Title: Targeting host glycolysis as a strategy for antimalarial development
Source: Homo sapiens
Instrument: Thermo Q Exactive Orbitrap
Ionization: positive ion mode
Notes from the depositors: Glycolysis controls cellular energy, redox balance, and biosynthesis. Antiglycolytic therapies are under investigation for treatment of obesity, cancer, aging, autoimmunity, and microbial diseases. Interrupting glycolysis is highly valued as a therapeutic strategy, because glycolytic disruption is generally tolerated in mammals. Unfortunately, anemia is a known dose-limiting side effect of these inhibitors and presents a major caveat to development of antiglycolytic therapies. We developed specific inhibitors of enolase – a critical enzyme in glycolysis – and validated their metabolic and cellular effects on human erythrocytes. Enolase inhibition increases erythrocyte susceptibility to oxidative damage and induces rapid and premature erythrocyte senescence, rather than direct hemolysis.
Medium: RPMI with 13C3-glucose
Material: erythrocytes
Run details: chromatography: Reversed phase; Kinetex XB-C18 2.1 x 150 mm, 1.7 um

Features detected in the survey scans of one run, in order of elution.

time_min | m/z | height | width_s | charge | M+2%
1.18 | 173.129 | 3.5e5 | 4 | - | -
1.18 | 97.029 | 3.5e5 | 3 | - | -
1.18 | 312.610 | 3.2e5 | 3 | - | -
1.18 | 87.045 | 3.0e5 | 4 | - | -
1.18 | 472.081 | 2.9e5 | 3 | - | -
1.18 | 229.089 | 2.8e5 | 4 | - | -
1.18 | 161.092 | 2.7e5 | 4 | - | -
1.18 | 230.567 | 2.6e5 | 3 | - | -
1.18 | 123.117 | 2.5e5 | 3 | - | -
1.18 | 217.159 | 2.4e5 | 5 | - | -
1.18 | 348.111 | 2.3e5 | 3 | - | -
1.18 | 97.065 | 2.1e5 | 3 | - | -
1.18 | 105.034 | 2.1e5 | 3 | - | -
1.18 | 111.081 | 2.0e5 | 3 | - | -
1.18 | 100.039 | 1.9e5 | 3 | - | -
1.18 | 121.102 | 1.8e5 | 3 | - | -
1.19 | 183.097 | 3.7e5 | 3 | - | -
1.19 | 139.112 | 3.6e5 | 4 | - | -
1.19 | 236.992 | 3.5e5 | 3 | - | -
1.19 | 186.956 | 3.4e5 | 5 | - | -
1.19 | 180.087 | 3.4e5 | 3 | - | -
1.19 | 128.071 | 3.4e5 | 3 | - | -
1.19 | 143.107 | 3.3e5 | 4 | - | -
1.19 | 200.085 | 2.9e5 | 8 | - | -
1.19 | 145.097 | 2.9e5 | 4 | - | -
1.19 | 124.040 | 2.5e5 | 3 | - | -
1.19 | 135.117 | 2.5e5 | 3 | - | -
1.19 | 145.134 | 2.4e5 | 3 | - | -
1.19 | 227.164 | 2.4e5 | 3 | - | -
1.19 | 157.122 | 2.2e5 | 3 | - | -
1.19 | 161.096 | 2.0e5 | 4 | - | -
1.19 | 193.159 | 2.0e5 | 3 | - | -
1.20 | 177.055 | 3.6e5 | 4 | - | -
1.20 | 233.982 | 3.4e5 | 3 | - | -
1.20 | 153.128 | 3.3e5 | 4 | - | -
1.20 | 84.082 | 3.3e5 | 4 | - | -
1.20 | 141.055 | 2.2e5 | 3 | - | -
1.39 | 259.983 | 2.0e5 | 6 | - | -
1.42 | 252.108 | 3.5e5 | 4 | - | -
1.42 | 890.587 | 1.8e5 | 4 | - | -
